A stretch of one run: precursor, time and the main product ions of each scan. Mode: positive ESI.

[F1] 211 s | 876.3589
m=70.0676 i=4
m=157.0986 i=13
m=185.0931 i=31
m=186.0800 i=4
m=201.1253 i=7
m=219.1350 i=20
m=226.0833 i=5
m=244.0965 i=11
m=244.1310 i=8
m=245.1316 i=5
m=272.1254 i=7
m=298.1796 i=5
m=311.1768 i=10
m=316.1886 i=100
m=317.1902 i=17
m=339.1702 i=11
m=359.1211 i=6
m=403.2220 i=28
m=404.2219 i=6
m=408.1943 i=7
m=436.1902 i=5
m=438.2372 i=11
m=439.2399 i=5
m=453.2127 i=13
m=529.9270 i=4
m=535.2834 i=8
m=543.2139 i=5
m=582.2535 i=18
m=583.2579 i=9
m=632.3446 i=28
m=633.3475 i=8
m=680.2480 i=6
m=697.2845 i=11
m=698.2911 i=6
m=739.2979 i=5
m=796.3519 i=6

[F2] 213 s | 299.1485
m=70.0668 i=13
m=81.0436 i=3
m=83.0633 i=6
m=93.0462 i=8
m=95.0621 i=3
m=103.0548 i=13
m=110.0722 i=100
m=111.0758 i=7
m=112.0881 i=10
m=120.0579 i=5
m=120.0821 i=67
m=121.0848 i=7
m=122.0730 i=4
m=123.0568 i=8
m=124.0711 i=7
m=138.0663 i=5
m=152.0846 i=5
m=155.0954 i=4
m=157.1117 i=6
m=167.0963 i=3
m=179.0947 i=8
m=195.0916 i=4
m=197.1037 i=5
m=202.1111 i=9
m=207.0892 i=5
m=208.0756 i=3
m=219.1126 i=3
m=225.1009 i=14
m=236.1199 i=3
m=242.1301 i=3
m=247.1329 i=4
m=252.7952 i=3
m=258.1000 i=10
m=275.1286 i=8
m=277.1426 i=8
m=294.1667 i=4

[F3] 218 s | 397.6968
m=70.0661 i=4
m=87.0563 i=5
m=93.0455 i=2
m=103.0545 i=2
m=110.0723 i=33
m=111.0759 i=3
m=112.0881 i=3
m=120.0815 i=100
m=121.0845 i=6
m=129.1044 i=2
m=134.0977 i=2
m=144.0823 i=17
m=162.0924 i=32
m=163.0993 i=2
m=166.0868 i=8
m=207.1140 i=97
m=208.1182 i=8
m=225.0987 i=4
m=231.1276 i=4
m=239.1146 i=2
m=258.1014 i=2
m=267.1103 i=3
m=275.1279 i=3
m=277.1409 i=3
m=313.1561 i=2

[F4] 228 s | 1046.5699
m=120.0819 i=2
m=195.1145 i=3
m=226.1199 i=4
m=318.1825 i=4
m=341.1841 i=5
m=365.2206 i=2
m=415.2371 i=5
m=420.2267 i=3
m=438.2368 i=22
m=439.2407 i=5
m=484.2943 i=3
m=512.2886 i=10
m=513.2903 i=3
m=517.2797 i=2
m=535.2898 i=49
m=536.2930 i=15
m=537.2952 i=3
m=581.3475 i=2
m=609.3416 i=10
m=610.3442 i=4
m=614.3315 i=5
m=632.3424 i=39
m=633.3469 i=14
m=634.3466 i=3
m=706.3951 i=4
m=729.3955 i=100
m=730.3979 i=40
m=731.4014 i=10
m=876.4637 i=14
m=877.4672 i=6
m=878.4698 i=2
m=931.5060 i=6
m=932.5108 i=3
m=1046.5693 i=77

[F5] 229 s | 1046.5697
m=195.1147 i=2
m=226.1190 i=4
m=318.1833 i=3
m=341.1833 i=4
m=415.2350 i=5
m=420.2274 i=3
m=438.2359 i=21
m=439.2407 i=4
m=484.2950 i=3
m=512.2896 i=10
m=513.2935 i=2
m=517.2785 i=2
m=535.2894 i=47
m=536.2914 i=14
m=537.2975 i=3
m=581.3473 i=2
m=609.3409 i=11
m=610.3426 i=4
m=614.3305 i=5
m=615.3335 i=2
m=632.3418 i=38
m=633.3452 i=13
m=634.3475 i=3
m=706.3954 i=4
m=729.3944 i=100
m=730.3965 i=42
m=731.3998 i=9
m=876.4646 i=13
m=877.4636 i=6
m=878.4720 i=2
m=931.5051 i=6
m=932.5098 i=4
m=1046.5695 i=82

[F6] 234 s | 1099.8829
m=147.0776 i=17
m=204.0868 i=2
m=226.1187 i=7
m=227.1038 i=5
m=233.1289 i=5
m=244.1300 i=100
m=245.1329 i=11
m=261.1280 i=3
m=278.1485 i=3
m=354.1794 i=5
m=355.1622 i=7
m=372.1875 i=5
m=389.1832 i=16
m=390.1870 i=4
m=486.2334 i=3
m=614.2983 i=5
m=615.2868 i=4
m=632.3055 i=8
m=633.3088 i=3
m=758.3788 i=8
m=758.8774 i=4
m=759.3793 i=2
m=856.4408 i=11
m=856.9440 i=12
m=857.4310 i=9
m=858.4158 i=2
m=1033.5154 i=3
m=1034.0181 i=4
m=1034.5151 i=2
m=1099.8879 i=2

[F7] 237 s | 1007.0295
m=70.0659 i=1
m=204.0864 i=1
m=226.1184 i=1
m=244.1291 i=1
m=263.1393 i=4
m=264.1410 i=1
m=268.1393 i=1
m=295.1781 i=1
m=323.1714 i=2
m=324.1718 i=1
m=488.2473 i=1
m=533.3094 i=1
m=585.3029 i=8
m=586.3087 i=2
m=664.8648 i=1
m=714.3818 i=1
m=714.8801 i=1
m=861.4636 i=1
m=861.9583 i=1
m=875.4632 i=1
m=875.9623 i=1
m=876.4628 i=1
m=878.4264 i=1
m=895.4514 i=1
m=932.9982 i=1
m=933.4991 i=1
m=1005.4717 i=1
m=1007.0292 i=100

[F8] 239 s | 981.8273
m=70.0661 i=8
m=101.0714 i=3
m=115.0886 i=4
m=136.0761 i=10
m=138.0561 i=3
m=183.1498 i=4
m=198.1234 i=6
m=211.1439 i=5
m=226.1198 i=32
m=227.1192 i=4
m=244.1278 i=5
m=261.1241 i=4
m=279.1350 i=100
m=280.1378 i=16
m=310.1421 i=5
m=355.1618 i=15
m=356.1660 i=4
m=374.2090 i=4
m=389.1854 i=10
m=390.1854 i=3
m=487.2162 i=7
m=504.2448 i=30
m=505.2464 i=7
m=535.2482 i=7
m=565.3035 i=3
m=667.3091 i=5
m=728.3523 i=4
m=758.3770 i=7
m=758.8747 i=5
m=759.3782 i=3
m=856.4352 i=11
m=856.9446 i=12
m=857.4420 i=5
m=969.4967 i=4
m=979.7084 i=3
m=979.9688 i=5

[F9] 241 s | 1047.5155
m=86.0976 i=4
m=126.0553 i=7
m=147.0779 i=17
m=169.1350 i=4
m=183.1485 i=6
m=201.1265 i=5
m=211.1461 i=11
m=221.0770 i=12
m=226.1202 i=15
m=227.1115 i=6
m=233.1297 i=5
m=244.1299 i=100
m=245.0793 i=4
m=245.1318 i=14
m=261.1290 i=4
m=278.1501 i=4
m=279.1328 i=6
m=310.2115 i=11
m=334.1600 i=11
m=354.1782 i=6
m=355.1607 i=14
m=389.1817 i=21
m=390.1811 i=6
m=455.1736 i=4
m=614.2954 i=9
m=632.3099 i=7
m=643.3621 i=15
m=644.3708 i=5
m=680.8273 i=5
m=699.2454 i=8
m=728.3632 i=5
m=729.3938 i=12
m=778.3818 i=7
m=778.8902 i=5
m=798.3240 i=5
m=857.4192 i=6

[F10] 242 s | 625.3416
m=120.0822 i=3
m=338.2003 i=3
m=393.9721 i=4
m=455.9879 i=2
m=475.9926 i=3
m=477.9907 i=5
m=540.0054 i=11
m=541.0090 i=3
m=558.0137 i=4
m=622.0295 i=100
m=623.0312 i=23

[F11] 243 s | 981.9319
m=86.0976 i=33
m=183.1499 i=33
m=185.1651 i=14
m=211.1443 i=76
m=213.1589 i=24
m=219.1346 i=64
m=244.0924 i=16
m=279.1344 i=12
m=282.2178 i=9
m=310.2133 i=87
m=311.2162 i=22
m=318.2021 i=18
m=340.1499 i=14
m=359.1208 i=9
m=395.3018 i=10
m=409.1732 i=13
m=423.2966 i=40
m=426.1983 i=10
m=454.1941 i=21
m=455.1934 i=9
m=528.3389 i=100
m=529.3425 i=37
m=540.1359 i=9
m=541.2258 i=15
m=566.2142 i=8
m=583.2361 i=36
m=584.2411 i=10
m=639.1950 i=9
m=640.2872 i=9
m=681.2365 i=10
m=698.2642 i=31
m=699.2717 i=12
m=755.3195 i=12
m=797.3284 i=26
m=798.3317 i=13
m=824.8763 i=8

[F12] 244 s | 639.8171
m=70.0659 i=14
m=101.0707 i=4
m=110.0730 i=4
m=126.0551 i=6
m=136.0760 i=10
m=155.0813 i=9
m=166.0851 i=8
m=183.1508 i=3
m=188.1073 i=4
m=195.1124 i=4
m=212.1398 i=8
m=226.1207 i=7
m=233.1308 i=10
m=252.1324 i=4
m=253.1420 i=3
m=261.1229 i=4
m=263.1395 i=100
m=264.1425 i=19
m=295.1799 i=3
m=323.1729 i=15
m=333.0617 i=11
m=337.2230 i=6
m=339.2035 i=3
m=365.2197 i=5
m=376.1913 i=3
m=408.2645 i=5
m=434.2749 i=5
m=436.2514 i=8
m=462.2726 i=4
m=486.2376 i=3
m=505.3087 i=8
m=533.3079 i=20
m=534.3099 i=4
m=585.2989 i=13
m=586.3081 i=4
m=597.3319 i=3

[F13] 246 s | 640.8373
m=70.0657 i=15
m=115.0880 i=3
m=126.0560 i=4
m=136.0759 i=13
m=155.0818 i=5
m=166.0864 i=6
m=195.1123 i=5
m=209.0920 i=4
m=212.1403 i=8
m=226.1184 i=10
m=233.1308 i=7
m=252.1371 i=6
m=261.1230 i=8
m=263.1396 i=100
m=264.1425 i=15
m=279.1327 i=4
m=295.1771 i=4
m=305.1633 i=3
m=323.1717 i=20
m=324.1778 i=4
m=333.0638 i=46
m=334.0667 i=8
m=337.2254 i=6
m=365.2218 i=5
m=397.2174 i=5
m=408.2590 i=5
m=415.2001 i=3
m=434.2775 i=8
m=436.2591 i=7
m=462.2722 i=10
m=505.3157 i=13
m=506.3193 i=5
m=533.3085 i=18
m=534.3072 i=8
m=585.3018 i=14
m=586.3067 i=5

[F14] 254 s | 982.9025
m=133.0609 i=30
m=136.0757 i=100
m=195.1124 i=15
m=217.1358 i=16
m=231.0604 i=25
m=245.1314 i=14
m=248.0885 i=78
m=249.1239 i=12
m=249.1567 i=13
m=279.0973 i=26
m=279.1331 i=22
m=280.1349 i=12
m=356.1628 i=15
m=376.1862 i=74
m=377.1853 i=18
m=392.1819 i=18
m=393.1415 i=16
m=394.2065 i=14
m=411.1497 i=53
m=473.2397 i=76
m=474.2451 i=34
m=475.2347 i=17
m=548.7849 i=16
m=570.2902 i=52
m=571.2937 i=29
m=580.2418 i=17
m=596.8120 i=28
m=597.3132 i=31
m=597.8167 i=22
m=667.3429 i=53
m=668.3478 i=23
m=669.3588 i=13
m=684.2974 i=14
m=861.4437 i=61
m=862.4476 i=51
m=863.4533 i=19

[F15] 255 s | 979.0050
m=86.0993 i=15
m=120.0804 i=13
m=133.0609 i=20
m=136.0750 i=58
m=195.1123 i=19
m=217.1328 i=12
m=231.0607 i=15
m=248.0866 i=37
m=249.1223 i=11
m=264.1712 i=12
m=279.0980 i=20
m=279.1340 i=28
m=323.1719 i=12
m=376.1872 i=91
m=377.1875 i=18
m=394.2085 i=21
m=411.1526 i=34
m=412.1499 i=12
m=473.2398 i=93
m=474.2427 i=38
m=499.2506 i=15
m=548.2809 i=29
m=548.7804 i=11
m=570.2906 i=82
m=571.2974 i=24
m=580.2374 i=12
m=596.8093 i=44
m=597.3084 i=28
m=645.3348 i=16
m=667.3452 i=68
m=668.3484 i=29
m=702.3522 i=14
m=764.3958 i=18
m=861.4464 i=100
m=862.4498 i=58
m=863.4591 i=15

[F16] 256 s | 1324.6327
m=136.0753 i=28
m=169.1338 i=20
m=211.1436 i=18
m=226.1187 i=60
m=227.1025 i=24
m=265.1191 i=37
m=267.1335 i=65
m=292.1290 i=20
m=355.1618 i=100
m=389.1812 i=69
m=430.1974 i=27
m=486.2324 i=16
m=517.2404 i=24
m=540.2417 i=17
m=558.2543 i=21
m=565.2983 i=45
m=614.2914 i=37
m=645.3024 i=21
m=680.3267 i=38
m=680.8286 i=27
m=728.3599 i=47
m=728.8571 i=17
m=729.3605 i=28
m=778.3895 i=71
m=778.8854 i=55
m=779.3894 i=32
m=914.4438 i=21
m=955.4601 i=36
m=955.9568 i=31
m=1060.5238 i=21
m=1061.0293 i=17
m=1074.4888 i=67
m=1075.4918 i=39
m=1142.0608 i=43
m=1142.5613 i=46
m=1143.0647 i=41

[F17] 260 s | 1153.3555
m=70.0663 i=4
m=126.0554 i=4
m=167.1176 i=4
m=195.1127 i=4
m=264.1703 i=4
m=279.1337 i=100
m=280.1366 i=15
m=544.2761 i=9
m=641.3281 i=6
m=662.3621 i=6
m=662.8649 i=5
m=714.3776 i=3
m=738.3773 i=3
m=785.0681 i=4
m=818.0930 i=6
m=818.4298 i=4
m=835.4316 i=9
m=836.4363 i=4
m=837.4413 i=4
m=850.1101 i=3
m=850.4413 i=4
m=850.7789 i=4
m=875.4608 i=5
m=875.9653 i=4
m=885.4692 i=4
m=885.9717 i=7
m=933.9990 i=4
m=934.5005 i=5
m=940.5115 i=4
m=982.5202 i=6
m=983.0236 i=6
m=983.5236 i=5
m=1079.5736 i=11
m=1080.0734 i=13
m=1080.5798 i=9
m=1081.0807 i=4

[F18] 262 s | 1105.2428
m=70.0663 i=7
m=167.1180 i=12
m=195.1125 i=8
m=217.1364 i=9
m=264.1701 i=12
m=279.1331 i=28
m=302.1483 i=7
m=361.2228 i=8
m=376.1856 i=97
m=377.1893 i=20
m=473.2388 i=100
m=474.2423 i=29
m=570.2898 i=63
m=571.2941 i=17
m=667.3435 i=50
m=668.3461 i=18
m=714.3783 i=21
m=714.8776 i=12
m=764.3958 i=11
m=784.7357 i=8
m=785.0745 i=9
m=785.4087 i=7
m=817.7604 i=17
m=818.0951 i=24
m=818.4283 i=15
m=818.7623 i=8
m=850.1123 i=12
m=850.4455 i=17
m=850.7812 i=14
m=861.4460 i=66
m=862.4526 i=33
m=863.4543 i=10
m=875.4586 i=14
m=875.9634 i=12
m=883.1323 i=6
m=1105.2418 i=11

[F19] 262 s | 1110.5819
m=70.0651 i=15
m=129.1022 i=8
m=167.1178 i=13
m=195.1121 i=20
m=264.1712 i=12
m=279.1341 i=26
m=376.1865 i=97
m=377.1869 i=14
m=473.2395 i=100
m=474.2447 i=23
m=570.2912 i=56
m=571.2962 i=21
m=667.3401 i=57
m=668.3493 i=25
m=714.3775 i=20
m=714.8798 i=16
m=764.3918 i=12
m=785.0676 i=10
m=817.7604 i=19
m=818.0974 i=22
m=818.4265 i=13
m=850.1061 i=10
m=850.4473 i=13
m=850.7796 i=10
m=851.1068 i=10
m=861.4487 i=65
m=862.4485 i=34
m=863.4479 i=11
m=875.4664 i=15
m=998.0320 i=8
m=1026.5371 i=11
m=1104.5729 i=11
m=1104.9075 i=17
m=1105.2458 i=16
m=1105.5699 i=13
m=1106.2422 i=8

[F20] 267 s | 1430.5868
m=195.1138 i=7
m=244.1283 i=8
m=277.1194 i=7
m=294.1443 i=18
m=341.1817 i=20
m=405.1786 i=6
m=438.2322 i=42
m=439.2366 i=11
m=455.1754 i=9
m=535.2855 i=32
m=536.2891 i=10
m=570.2580 i=8
m=584.2166 i=8
m=632.3384 i=100
m=633.3405 i=36
m=634.3399 i=9
m=699.2446 i=17
m=700.2493 i=7
m=708.2445 i=6
m=729.3935 i=10
m=779.4069 i=15
m=780.4137 i=7
m=798.3085 i=14
m=799.3183 i=10
m=1001.3777 i=24
m=1002.3890 i=8
m=1114.4636 i=17
m=1115.4730 i=9
m=1239.4614 i=9
m=1240.4590 i=7
m=1259.3258 i=6
m=1338.5344 i=9
m=1339.5509 i=6
m=1423.6698 i=27
m=1424.6792 i=14
m=1425.6677 i=10

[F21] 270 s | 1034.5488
m=86.0978 i=15
m=110.0686 i=6
m=116.0692 i=9
m=120.0815 i=11
m=129.1020 i=7
m=136.0751 i=24
m=155.0797 i=6
m=199.1814 i=17
m=204.0889 i=9
m=211.1389 i=7
m=212.1018 i=11
m=215.1396 i=100
m=216.1421 i=14
m=226.1230 i=8
m=227.1778 i=9
m=244.1245 i=9
m=323.1716 i=7
m=325.1845 i=6
m=326.1647 i=7
m=343.1638 i=6
m=456.2477 i=7
m=486.2562 i=8
m=535.2847 i=9
m=541.3274 i=7
m=542.3323 i=6
m=585.3326 i=7
m=627.3519 i=5
m=714.3790 i=6
m=714.8855 i=7
m=733.8826 i=7
m=855.3976 i=5
m=875.4519 i=8
m=875.9715 i=6
m=926.9835 i=18
m=927.4970 i=7
m=1034.5531 i=23

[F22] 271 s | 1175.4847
m=175.1183 i=31
m=183.1500 i=31
m=211.1436 i=49
m=245.0768 i=34
m=304.1611 i=26
m=310.2127 i=57
m=360.1052 i=24
m=432.1344 i=17
m=433.2041 i=40
m=438.2339 i=39
m=455.1768 i=47
m=535.2869 i=45
m=541.2238 i=19
m=548.2305 i=100
m=549.2308 i=22
m=584.2190 i=28
m=614.3274 i=27
m=632.3369 i=34
m=661.3150 i=35
m=699.2444 i=57
m=700.2489 i=18
m=729.3901 i=78
m=730.3918 i=43
m=798.3099 i=32
m=808.3810 i=44
m=822.3414 i=28
m=822.8468 i=24
m=878.8820 i=29
m=879.3830 i=28
m=936.4381 i=25
m=1033.4869 i=54
m=1033.9858 i=56
m=1034.4896 i=28
m=1044.4705 i=20
m=1044.9762 i=25
m=1065.4813 i=21

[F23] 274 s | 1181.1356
m=126.0549 i=23
m=155.0808 i=13
m=167.1178 i=18
m=195.1134 i=28
m=226.1185 i=20
m=264.1693 i=20
m=323.1709 i=29
m=339.2029 i=25
m=341.1806 i=15
m=420.2244 i=11
m=438.2344 i=53
m=439.2373 i=14
m=517.2791 i=10
m=535.2889 i=65
m=536.2867 i=18
m=557.3082 i=10
m=614.3277 i=30
m=615.3314 i=12
m=632.3387 i=34
m=633.3391 i=17
m=661.3644 i=17
m=662.3627 i=20
m=729.3893 i=100
m=730.3932 i=54
m=730.8893 i=11
m=731.3929 i=15
m=732.3723 i=9
m=876.4588 i=14
m=1024.5251 i=19
m=1025.5209 i=13
m=1056.8800 i=12
m=1057.2180 i=11
m=1121.2456 i=10
m=1121.5831 i=23
m=1121.9202 i=23
m=1122.2572 i=11

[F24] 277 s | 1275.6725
m=126.0547 i=23
m=167.1178 i=16
m=195.1130 i=24
m=233.1289 i=16
m=261.1230 i=14
m=302.1502 i=18
m=420.2236 i=14
m=438.2349 i=41
m=439.2366 i=13
m=533.3071 i=14
m=535.2861 i=51
m=536.2873 i=16
m=614.3276 i=24
m=632.3375 i=38
m=696.3690 i=82
m=697.3728 i=36
m=702.3604 i=13
m=729.3899 i=100
m=730.3922 i=45
m=811.4144 i=13
m=860.4449 i=15
m=860.9481 i=18
m=861.4445 i=13
m=1018.5326 i=28
m=1019.5370 i=19
m=1024.5250 i=35
m=1025.5222 i=16
m=1056.8815 i=21
m=1057.2179 i=19
m=1057.5547 i=17
m=1121.2528 i=29
m=1121.5869 i=71
m=1121.9205 i=75
m=1122.2556 i=54
m=1122.5929 i=34
m=1122.9218 i=20

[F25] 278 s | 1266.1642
m=126.0544 i=12
m=167.1173 i=12
m=195.1134 i=17
m=226.1191 i=11
m=264.1699 i=12
m=274.1549 i=9
m=302.1490 i=11
m=323.1714 i=11
m=341.1816 i=11
m=420.2213 i=12
m=438.2339 i=45
m=439.2368 i=15
m=517.2761 i=9
m=535.2861 i=73
m=536.2900 i=20
m=614.3287 i=25
m=615.3288 i=11
m=632.3391 i=38
m=633.3409 i=13
m=662.3633 i=11
m=662.8608 i=8
m=696.3705 i=41
m=697.3724 i=17
m=729.3904 i=100
m=730.3931 i=42
m=731.3946 i=11
m=810.9092 i=8
m=860.4433 i=9
m=860.9462 i=8
m=876.4550 i=12
m=1018.5346 i=17
m=1019.5330 i=11
m=1024.5225 i=18
m=1025.5251 i=11
m=1209.1427 i=8
m=1209.6444 i=12

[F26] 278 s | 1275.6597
m=126.0554 i=16
m=167.1180 i=14
m=195.1126 i=31
m=233.1281 i=18
m=261.1237 i=17
m=302.1502 i=22
m=323.1725 i=20
m=438.2335 i=44
m=439.2384 i=15
m=535.2883 i=53
m=536.2893 i=18
m=575.2955 i=16
m=614.3284 i=22
m=632.3397 i=35
m=696.3672 i=72
m=697.3709 i=31
m=702.3600 i=15
m=729.3907 i=100
m=730.3929 i=38
m=811.4133 i=15
m=860.4489 i=14
m=860.9456 i=17
m=1018.5273 i=23
m=1019.5412 i=16
m=1024.5239 i=28
m=1025.5227 i=18
m=1056.8837 i=21
m=1057.2144 i=16
m=1057.5498 i=15
m=1121.2522 i=26
m=1121.5826 i=54
m=1121.9197 i=62
m=1122.2577 i=49
m=1122.5912 i=26
m=1122.9257 i=15
m=1275.6538 i=20

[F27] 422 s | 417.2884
m=162.9451 i=11
m=172.9517 i=11
m=180.9600 i=6
m=184.0723 i=11
m=198.9646 i=5
m=216.9793 i=6
m=258.0410 i=5
m=264.2684 i=18
m=265.2668 i=10
m=297.2767 i=33
m=298.2833 i=10
m=362.2581 i=8
m=371.2612 i=6
m=371.7657 i=10
m=415.3023 i=100

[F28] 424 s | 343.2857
m=76.0401 i=4
m=82.0654 i=3
m=86.0968 i=15
m=98.9867 i=6
m=124.9996 i=21
m=135.1163 i=5
m=184.0731 i=100
m=185.0762 i=5
m=186.0782 i=3
m=256.2635 i=5
m=264.2682 i=64
m=265.2716 i=18
m=266.2756 i=4
m=341.2622 i=5

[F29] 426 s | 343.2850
m=81.0711 i=4
m=82.0644 i=4
m=83.0859 i=3
m=86.0976 i=8
m=125.0005 i=24
m=184.0730 i=100
m=185.0798 i=6
m=264.2686 i=67
m=265.2762 i=7
m=296.3302 i=3
m=326.3400 i=3
m=341.3028 i=3

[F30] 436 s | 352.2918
m=82.0664 i=3
m=85.1033 i=2
m=86.0972 i=10
m=98.9843 i=2
m=104.1063 i=3
m=109.1022 i=2
m=124.9998 i=19
m=184.0736 i=100
m=185.0755 i=9
m=256.2621 i=6
m=264.2688 i=70
m=265.2700 i=15

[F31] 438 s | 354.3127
m=82.0665 i=3
m=86.0971 i=7
m=100.0770 i=7
m=124.9993 i=16
m=184.0734 i=100
m=185.0781 i=7
m=256.2630 i=3
m=264.2691 i=69
m=265.2714 i=10

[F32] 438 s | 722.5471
m=86.0964 i=5
m=146.9821 i=20
m=184.0736 i=18
m=280.2639 i=2
m=502.4992 i=5
m=520.5074 i=4
m=542.4903 i=100
m=543.4921 i=25
m=544.4966 i=3
m=666.4819 i=86
m=667.4849 i=23
m=668.4912 i=5

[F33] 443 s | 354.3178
m=82.0661 i=3
m=86.0970 i=7
m=98.9846 i=2
m=124.9995 i=22
m=184.0729 i=100
m=185.0769 i=5
m=264.2688 i=65
m=265.2720 i=9
m=266.2722 i=2

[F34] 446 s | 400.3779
m=86.0972 i=7
m=104.1090 i=4
m=124.9992 i=4
m=154.9400 i=4
m=174.0212 i=4
m=180.9546 i=4
m=184.0746 i=47
m=196.9313 i=5
m=214.9384 i=6
m=256.0038 i=13
m=262.2502 i=4
m=264.2727 i=10
m=273.0165 i=4
m=274.0110 i=7
m=311.2949 i=100
m=312.2968 i=28
m=313.3017 i=6
m=362.7558 i=3
m=370.7453 i=5
m=380.2497 i=4
m=400.3808 i=4

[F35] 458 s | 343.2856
m=82.0662 i=6
m=86.0949 i=7
m=93.0714 i=6
m=96.0812 i=4
m=125.0004 i=31
m=184.0735 i=100
m=236.2365 i=5
m=264.2692 i=56
m=265.2734 i=9
m=282.2792 i=18
m=283.2809 i=5

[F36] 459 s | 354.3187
m=86.0972 i=7
m=98.9835 i=3
m=124.9999 i=17
m=184.0733 i=100
m=185.0755 i=8
m=236.2372 i=2
m=256.2621 i=4
m=264.2689 i=62
m=265.2721 i=8

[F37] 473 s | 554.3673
m=184.0739 i=8
m=299.1937 i=9
m=389.2513 i=5
m=447.2892 i=8
m=551.6264 i=5
m=554.3711 i=100

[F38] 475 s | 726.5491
m=81.0696 i=2
m=85.1016 i=5
m=86.0973 i=8
m=120.9667 i=4
m=145.9991 i=2
m=146.9820 i=29
m=164.0085 i=12
m=184.0733 i=31
m=203.1792 i=3
m=279.2698 i=5
m=330.2781 i=6
m=337.2708 i=5
m=338.2755 i=3
m=339.2888 i=2
m=502.4959 i=2
m=520.5099 i=4
m=538.4882 i=3
m=542.4922 i=100
m=543.4922 i=30
m=544.4942 i=7
m=560.5113 i=3
m=582.4947 i=2
m=585.5244 i=52
m=586.5267 i=30
m=587.5276 i=4
m=589.5175 i=6
m=590.5308 i=3
m=666.4821 i=89
m=667.4851 i=33
m=668.4881 i=6
m=680.4683 i=11
m=681.4755 i=5
m=723.5101 i=13
m=724.5150 i=7
m=726.5575 i=21

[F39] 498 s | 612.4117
m=117.0911 i=3
m=184.0746 i=3
m=186.1242 i=3
m=331.2171 i=3
m=390.2599 i=3
m=447.2911 i=6
m=448.2989 i=3
m=563.3835 i=3
m=612.4106 i=100

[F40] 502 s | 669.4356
m=99.0807 i=5
m=126.0559 i=4
m=138.0542 i=37
m=144.0653 i=8
m=168.0656 i=15
m=204.0886 i=7
m=252.2688 i=16
m=264.2686 i=100
m=265.2736 i=20
m=282.2828 i=20
m=283.2816 i=5
m=300.2909 i=11
m=301.2226 i=5
m=311.2976 i=9
m=318.3003 i=4
m=575.4980 i=8
m=612.6070 i=5
m=613.6137 i=5
m=630.6189 i=10
m=631.6247 i=7
m=632.6298 i=8
m=648.6165 i=4
m=650.6421 i=8

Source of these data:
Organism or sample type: Homo sapiens
Acquired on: maXis
Material: saliva
Time: time point 7
Extract: methanol
Title: SEED - Saliva Metabolomics
Tags: SEED, Saliva
